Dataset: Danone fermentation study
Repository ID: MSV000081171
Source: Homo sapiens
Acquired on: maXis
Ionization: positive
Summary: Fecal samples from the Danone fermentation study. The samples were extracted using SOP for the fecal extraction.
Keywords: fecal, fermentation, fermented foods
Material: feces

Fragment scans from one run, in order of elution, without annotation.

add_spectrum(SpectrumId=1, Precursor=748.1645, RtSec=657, msms=[(99.0783, 31), (309.2924, 38), (313.2054, 36), (337.1045, 34), (561.3676, 30), (615.5828, 62), (676.6008, 31), (678.1124, 30), (725.4954, 773), (725.7281, 36), (725.8328, 1000), (726.1664, 641), (726.5044, 309), (726.8408, 65), (727.1717, 39), (737.7494, 31), (744.1630, 184), (744.3872, 48), (744.5013, 440), (744.8358, 452), (745.1720, 180), (745.4299, 41), (745.5082, 204), (745.8502, 60), (746.5173, 56), (746.6475, 47)])

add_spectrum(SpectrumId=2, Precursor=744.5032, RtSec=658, msms=[(87.0442, 185), (99.0798, 38), (101.0979, 49), (145.0824, 36), (200.1213, 42), (226.9507, 41), (309.2814, 37), (315.1971, 84), (319.2080, 37), (362.9244, 43), (365.1375, 41), (681.3917, 42), (725.5016, 830), (725.6826, 36), (725.7662, 35), (725.8369, 1000), (726.1096, 79), (726.1709, 392), (726.5076, 89), (726.8227, 49), (741.1711, 43), (741.4933, 54), (742.5143, 130), (742.8442, 170), (744.5003, 679)])

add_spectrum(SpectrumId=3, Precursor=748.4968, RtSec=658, msms=[(81.0301, 47), (310.2913, 37), (337.1084, 42), (370.2321, 31), (615.5929, 47), (724.9724, 45), (725.4359, 39), (725.5001, 764), (725.8358, 1000), (726.1703, 561), (726.4991, 286), (726.8468, 94), (727.1625, 40), (744.5023, 294), (744.8356, 392), (745.1769, 273), (745.5163, 173), (746.1667, 35), (748.5018, 76)])

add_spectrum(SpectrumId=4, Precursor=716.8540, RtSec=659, msms=[(81.0298, 663), (99.0790, 437), (117.0898, 693), (157.1201, 730), (175.1303, 571), (186.1245, 444), (215.1451, 414), (247.8326, 1000), (267.1754, 990), (305.8729, 439), (331.2042, 356), (371.2399, 362), (380.2452, 638), (389.2487, 615), (409.2677, 784), (438.2873, 674), (447.2876, 824), (467.3084, 864), (467.8133, 508), (496.3325, 444), (496.8323, 335), (505.3343, 562), (506.3336, 314), (525.3554, 498), (525.8536, 408), (563.3746, 395), (583.3967, 358), (679.4692, 473)])

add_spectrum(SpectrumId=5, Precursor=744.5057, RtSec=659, msms=[(87.0430, 127), (99.0780, 58), (117.0906, 59), (186.1273, 39), (203.1258, 62), (365.1303, 39), (588.3889, 39), (591.3759, 56), (619.4059, 43), (661.5018, 40), (707.4536, 41), (722.0682, 49), (725.5051, 693), (725.7695, 77), (725.8383, 1000), (726.1667, 719), (726.5076, 288), (726.8380, 70), (727.1747, 39), (741.5688, 58), (741.9492, 41), (742.5097, 163), (742.8542, 257), (744.4980, 950)])

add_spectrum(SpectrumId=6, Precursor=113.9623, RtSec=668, msms=[(90.9460, 554), (91.9497, 25), (100.9417, 101), (101.0106, 20), (108.9573, 188), (113.9625, 1000)])

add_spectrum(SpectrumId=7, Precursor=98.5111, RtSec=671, msms=[(77.9978, 125), (80.9737, 111), (83.1078, 86), (87.0030, 1000), (88.9488, 31), (90.9470, 138), (95.0109, 68), (96.0077, 980), (97.0087, 349)])

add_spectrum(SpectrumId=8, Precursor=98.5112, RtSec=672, msms=[(77.9971, 38), (80.9719, 107), (82.9973, 45), (86.0036, 62), (87.0032, 1000), (88.0038, 138), (90.9481, 100), (95.9836, 33), (96.0078, 596), (97.0081, 95)])

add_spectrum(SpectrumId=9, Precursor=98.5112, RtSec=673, msms=[(77.9982, 260), (79.0001, 50), (80.9736, 66), (82.9962, 66), (86.0094, 84), (87.0025, 1000), (87.0676, 42), (88.0037, 62), (89.0021, 52), (89.9389, 38), (90.9444, 114), (90.9873, 74), (96.0082, 820)])

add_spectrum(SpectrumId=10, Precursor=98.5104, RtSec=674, msms=[(77.9992, 46), (80.9618, 50), (86.0033, 43), (87.0034, 1000), (87.0857, 50), (87.1024, 52), (88.0029, 65), (89.0010, 47), (95.0115, 46), (96.0078, 866), (97.0083, 171)])

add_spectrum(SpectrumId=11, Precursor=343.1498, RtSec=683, msms=[(105.0314, 294), (106.0374, 36), (159.0333, 38), (163.0749, 1000), (164.0805, 151), (208.8619, 31), (245.1944, 32), (269.1143, 35), (298.8920, 38), (318.9060, 58), (337.9135, 30)])

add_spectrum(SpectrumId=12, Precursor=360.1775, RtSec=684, msms=[(105.0317, 189), (163.0749, 1000), (164.0813, 92), (196.8936, 35), (277.8563, 31), (296.9422, 33), (314.8711, 141), (330.8428, 36), (336.8338, 34), (348.8736, 32), (357.8772, 34)])

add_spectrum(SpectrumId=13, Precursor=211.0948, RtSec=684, msms=[(96.1277, 38), (100.0496, 35), (105.0309, 247), (105.0898, 40), (148.1528, 34), (149.0594, 1000), (150.0630, 56), (156.9749, 36), (164.0627, 33), (188.9220, 80), (193.9347, 50), (211.0987, 33)])

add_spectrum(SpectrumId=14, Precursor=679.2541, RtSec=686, msms=[(79.9453, 67), (105.0337, 48), (137.0726, 53), (149.0565, 50), (210.9945, 53), (337.1060, 235), (338.1085, 122), (338.8859, 53), (342.8588, 117), (343.1605, 46), (352.8218, 72), (365.0461, 55), (365.1354, 1000), (366.1425, 269), (386.8004, 62), (401.7788, 62), (439.4132, 60), (462.1844, 46), (556.7770, 96), (565.4514, 53), (581.9607, 72), (603.7214, 48), (607.7431, 62), (613.6943, 48), (614.6857, 55), (664.5516, 48), (669.6434, 43), (676.6649, 43)])

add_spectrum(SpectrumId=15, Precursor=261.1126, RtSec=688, msms=[(98.9828, 680), (118.9200, 440), (118.9875, 520), (137.1283, 420), (154.9397, 600), (177.9512, 520), (220.8914, 460), (225.0483, 380), (237.9481, 400), (248.9108, 1000)])

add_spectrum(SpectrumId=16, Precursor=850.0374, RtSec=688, msms=[(154.9991, 98), (216.9787, 91), (245.9367, 85), (270.8342, 107), (304.9250, 66), (319.9325, 126), (323.9312, 76), (325.9565, 79), (359.9394, 129), (431.9402, 69), (461.9866, 76), (467.6895, 76), (529.7764, 76), (543.9295, 88), (563.9710, 95), (612.7695, 73), (632.6740, 82), (641.1147, 79), (657.8307, 88), (673.2105, 63), (675.9788, 117), (771.1733, 82), (774.6981, 73), (799.4965, 76), (807.8817, 91), (808.0089, 1000), (809.0010, 214), (809.0891, 88)])

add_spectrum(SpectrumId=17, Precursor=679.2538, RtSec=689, msms=[(104.9992, 64), (121.0566, 68), (149.0535, 59), (318.9778, 116), (337.1037, 455), (338.1113, 179), (343.1450, 47), (365.1344, 1000), (366.1398, 264), (367.1247, 50), (388.7345, 78), (404.8136, 68), (424.8029, 47), (435.1915, 80), (466.7937, 57), (497.7757, 38), (562.6314, 45), (562.8326, 71), (566.7763, 64), (587.8956, 52), (590.8397, 45), (612.7595, 45), (626.8010, 52), (633.0172, 38), (655.3529, 68)])

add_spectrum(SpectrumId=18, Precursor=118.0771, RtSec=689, msms=[(93.9458, 1000), (113.9951, 513), (116.0161, 540)])

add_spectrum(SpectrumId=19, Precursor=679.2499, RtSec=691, msms=[(160.0554, 33), (163.0729, 77), (179.8663, 39), (238.0424, 31), (337.1054, 542), (338.0916, 36), (338.1134, 64), (338.2727, 46), (364.9729, 31), (365.0859, 40), (365.1344, 1000), (366.1410, 172), (422.7312, 37), (432.8585, 36), (468.2117, 47), (473.8128, 33), (482.7264, 34), (529.0841, 31), (540.8773, 34), (543.7808, 31), (558.0240, 31), (583.6918, 30), (615.2213, 40), (620.8452, 30), (627.6649, 53), (630.6419, 46), (637.8421, 69)])

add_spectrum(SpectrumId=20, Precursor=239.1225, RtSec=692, msms=[(99.0793, 94), (105.0312, 438), (117.0875, 110), (123.0450, 67), (123.1162, 70), (150.9845, 99), (156.9416, 91), (163.0750, 1000), (164.0676, 56), (167.9909, 59), (169.1148, 70), (169.9087, 116), (170.9111, 94), (188.9242, 274), (193.9245, 185), (197.9016, 59), (203.9232, 91), (206.8974, 75), (209.9449, 83), (210.9356, 56), (211.9428, 153), (214.9234, 65), (215.9097, 59), (216.8915, 67), (216.9204, 54), (220.0538, 70), (233.9222, 210), (234.9943, 75)])

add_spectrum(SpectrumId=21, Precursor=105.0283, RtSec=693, msms=[(77.0363, 205), (78.0391, 43), (87.0453, 96), (95.0473, 146), (96.0526, 76), (105.0323, 1000)])

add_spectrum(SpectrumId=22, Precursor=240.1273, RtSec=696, msms=[(85.1016, 57), (89.0653, 83), (95.0841, 57), (105.0318, 604), (106.0414, 83), (117.0906, 149), (118.9187, 55), (124.1195, 106), (150.9819, 72), (154.0536, 115), (160.9385, 172), (163.0752, 1000), (164.0737, 95), (165.0869, 103), (170.9181, 129), (171.9286, 55), (178.9493, 129), (180.9131, 66), (187.9129, 106), (188.9246, 86), (193.9346, 63), (197.9224, 69), (199.0408, 86), (211.9359, 247), (213.8810, 60), (224.1207, 89), (233.9197, 55), (233.9452, 78)])

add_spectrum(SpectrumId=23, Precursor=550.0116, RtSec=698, msms=[(114.9646, 58), (133.0661, 52), (133.9688, 64), (163.0758, 68), (233.0744, 194), (269.0016, 48), (276.8868, 46), (283.0294, 66), (337.1012, 1000), (338.1031, 299), (348.7960, 46), (366.9521, 52), (380.8718, 48), (390.8026, 50), (405.8252, 54), (410.8136, 68), (415.7317, 54), (433.9352, 46), (455.0121, 50), (469.0684, 74), (483.7872, 52), (484.7843, 56), (500.7454, 58), (525.9861, 64), (526.9890, 260), (527.4986, 78), (529.7380, 48), (536.9749, 78)])

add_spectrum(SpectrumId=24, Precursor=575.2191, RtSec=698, msms=[(163.0786, 94), (208.0900, 125), (229.9321, 94), (260.8584, 104), (261.1114, 306), (284.8756, 81), (337.0459, 128), (337.1051, 950), (338.1006, 182), (354.8580, 81), (360.8558, 71), (365.1370, 1000), (366.1555, 165), (376.7106, 77), (389.0867, 61), (391.4103, 71), (440.9372, 88), (478.4103, 74), (481.7302, 61), (485.2534, 101), (488.8950, 88), (498.9129, 71), (516.9417, 74), (522.1224, 74), (522.3954, 101), (522.7914, 111), (545.3217, 91), (546.9763, 74)])

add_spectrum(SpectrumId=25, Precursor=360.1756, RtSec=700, msms=[(105.0322, 165), (106.0377, 32), (163.0752, 1000), (164.0751, 102), (233.0812, 33), (234.9076, 33), (295.3687, 36), (314.8722, 40), (332.8837, 50)])

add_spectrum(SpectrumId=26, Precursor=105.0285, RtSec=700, msms=[(77.0371, 1000), (95.0475, 779)])

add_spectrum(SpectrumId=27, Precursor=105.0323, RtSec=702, msms=[(77.0384, 64), (77.9965, 82), (95.0470, 124), (105.0328, 1000)])

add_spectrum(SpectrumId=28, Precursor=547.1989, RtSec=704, msms=[(121.9296, 52), (179.0042, 58), (233.0754, 172), (246.9219, 35), (304.7957, 35), (337.1044, 1000), (338.1016, 148), (354.1452, 31), (354.8604, 44), (403.3489, 47), (413.9785, 31), (438.9172, 44), (450.8030, 35), (451.1531, 47), (469.0394, 35), (479.8586, 32), (481.7460, 32), (496.2325, 31), (502.0273, 32), (506.9424, 62), (516.9205, 32), (526.9947, 54)])

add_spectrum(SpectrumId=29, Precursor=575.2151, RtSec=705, msms=[(105.0351, 187), (149.0578, 68), (163.0785, 99), (234.0888, 88), (261.1093, 231), (262.1154, 146), (324.8475, 85), (337.1043, 1000), (338.1116, 119), (365.1371, 789), (366.1433, 330), (378.7817, 78), (380.8541, 88), (382.8492, 102), (404.6723, 95), (406.3318, 78), (413.1242, 75), (444.8215, 105), (458.9766, 78), (472.7610, 88), (474.8570, 75), (481.3438, 99), (484.7804, 95), (521.7231, 82), (522.7641, 95), (526.4544, 78), (532.6485, 109), (543.5019, 88)])

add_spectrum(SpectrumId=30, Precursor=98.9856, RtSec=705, msms=[(77.9965, 42), (87.0030, 114), (88.0031, 39), (96.0086, 263), (98.9831, 1000)])

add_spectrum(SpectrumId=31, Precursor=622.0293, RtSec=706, msms=[(186.9666, 76), (233.0737, 57), (245.9234, 68), (246.9274, 73), (267.9344, 71), (283.0263, 62), (285.9288, 79), (287.9557, 82), (292.1143, 68), (314.8863, 71), (329.9628, 62), (331.9488, 106), (337.0968, 60), (338.1086, 82), (357.2263, 68), (451.0388, 82), (452.7463, 73), (458.7219, 60), (477.9867, 68), (478.9451, 73), (515.4600, 73), (520.7407, 71), (528.6608, 87), (540.0002, 204), (584.4368, 60), (584.8906, 60), (608.2618, 68), (622.0274, 1000)])

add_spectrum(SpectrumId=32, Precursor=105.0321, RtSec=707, msms=[(77.0391, 172), (95.0485, 45), (105.0333, 1000)])

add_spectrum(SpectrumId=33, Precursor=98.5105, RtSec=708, msms=[(77.9965, 113), (80.9712, 245), (87.0014, 612), (88.9535, 88), (90.9425, 108), (96.0072, 1000)])

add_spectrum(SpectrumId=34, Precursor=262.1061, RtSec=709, msms=[(115.0348, 558), (117.0176, 635), (120.9768, 404), (130.0507, 500), (143.1060, 385), (162.9321, 635), (172.9511, 1000), (178.9995, 500), (193.0054, 615), (201.1291, 577), (204.9721, 596), (222.0336, 461), (231.1239, 673), (245.8823, 442), (252.2761, 885), (254.9110, 461), (255.8936, 635)])

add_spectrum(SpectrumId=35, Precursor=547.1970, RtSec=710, msms=[(136.9287, 51), (142.9452, 35), (233.0777, 134), (307.1552, 31), (313.0108, 36), (337.1033, 1000), (338.1091, 241), (365.7666, 33), (373.0364, 35), (470.8028, 42), (526.5012, 44), (526.9941, 119), (538.5454, 48)])

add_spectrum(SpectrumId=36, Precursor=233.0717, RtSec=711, msms=[(105.0135, 311), (105.0316, 1000), (116.9643, 144), (134.0479, 156), (135.1171, 106), (149.0076, 144), (152.8987, 122), (159.9666, 117), (160.9894, 111), (163.0231, 150), (163.0763, 122), (171.0217, 144), (177.0690, 150), (185.0074, 144), (189.9704, 106), (193.0420, 128), (193.9306, 167), (196.8912, 133), (196.9841, 195), (197.0061, 195), (198.0181, 217), (203.8659, 172), (209.0630, 683), (211.9446, 150), (215.0250, 333), (218.0689, 422), (229.9393, 106), (230.0448, 117)])

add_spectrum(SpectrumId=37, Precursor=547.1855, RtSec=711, msms=[(115.9557, 43), (233.0794, 170), (234.0802, 107), (283.0302, 34), (306.3730, 57), (337.1044, 1000), (338.1090, 484), (378.1417, 36), (418.7971, 34), (422.7502, 40), (433.9516, 37), (470.7641, 46), (474.7705, 39), (494.2402, 39), (500.7701, 36), (501.9697, 40), (521.8434, 33), (526.5070, 52), (527.0015, 54), (537.3291, 58)])

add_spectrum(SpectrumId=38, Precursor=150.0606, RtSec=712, msms=[(105.0304, 1000), (106.0359, 227), (150.0628, 794)])

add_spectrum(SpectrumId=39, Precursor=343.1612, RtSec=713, msms=[(105.0311, 137), (163.0738, 1000), (164.0799, 172), (283.0243, 35)])

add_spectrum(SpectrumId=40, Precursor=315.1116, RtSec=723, msms=[(105.0318, 104), (149.0588, 1000), (150.0626, 120)])

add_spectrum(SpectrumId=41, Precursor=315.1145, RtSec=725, msms=[(105.0326, 111), (149.0587, 1000), (150.0633, 142)])

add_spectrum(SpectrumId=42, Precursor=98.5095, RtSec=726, msms=[(87.0033, 878), (90.9450, 341), (96.0091, 1000)])

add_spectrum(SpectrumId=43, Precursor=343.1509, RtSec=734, msms=[(105.0313, 177), (163.0745, 1000), (164.0796, 147), (165.0821, 65)])

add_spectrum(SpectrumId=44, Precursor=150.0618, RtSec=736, msms=[(84.9612, 76), (105.0322, 1000), (106.0353, 110), (106.9899, 48), (121.0345, 70), (130.9592, 48), (132.0048, 87), (150.0635, 493)])

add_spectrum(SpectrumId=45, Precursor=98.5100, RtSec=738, msms=[(74.9509, 171), (77.0010, 166), (77.9997, 144), (87.0027, 1000), (95.0099, 155), (95.9848, 215), (96.0075, 763), (96.9966, 188)])

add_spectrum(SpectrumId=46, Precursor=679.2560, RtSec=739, msms=[(337.1044, 502), (338.0773, 32), (338.1059, 87), (365.0730, 54), (365.1345, 1000), (366.1412, 218), (368.1450, 33), (488.7789, 31)])

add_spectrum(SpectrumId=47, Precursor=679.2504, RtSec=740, msms=[(337.1055, 404), (338.1061, 105), (365.1366, 1000), (366.1350, 127), (367.1478, 51), (637.5360, 39)])

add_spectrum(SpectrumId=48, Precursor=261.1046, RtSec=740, msms=[(137.9728, 49), (168.9739, 65), (178.0620, 76), (213.9413, 56), (214.9282, 83), (261.1072, 1000)])

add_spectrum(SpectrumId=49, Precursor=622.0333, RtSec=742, msms=[(106.0375, 522), (163.0729, 358), (185.9701, 448), (228.9052, 314), (228.9687, 537), (229.9312, 493), (243.9445, 373), (245.9337, 343), (274.9301, 328), (290.9216, 358), (291.9662, 299), (311.9573, 388), (351.9525, 358), (354.9293, 314), (355.1208, 328), (426.7974, 418), (433.9664, 433), (474.1628, 582), (475.9903, 478), (482.9427, 314), (489.9013, 508), (499.1104, 448), (512.9610, 373), (520.0051, 314), (540.0034, 1000), (557.2192, 418), (586.0518, 328), (601.8537, 612)])

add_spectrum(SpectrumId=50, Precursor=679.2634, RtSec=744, msms=[(105.0345, 42), (337.1060, 542), (338.0705, 31), (338.1082, 124), (365.0864, 39), (365.1347, 1000), (366.1349, 173), (367.1393, 39), (572.5703, 34)])

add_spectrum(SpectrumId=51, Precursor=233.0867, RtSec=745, msms=[(77.0354, 171), (84.9585, 204), (105.0347, 1000), (150.9303, 105), (163.0856, 276), (175.9158, 105), (178.9984, 224), (188.9279, 145), (194.9278, 118), (195.0667, 211), (196.9446, 105), (208.9381, 230), (209.0644, 105), (210.8557, 105), (210.9333, 158), (215.0248, 368), (216.9356, 211), (218.0572, 178), (218.1089, 184)])
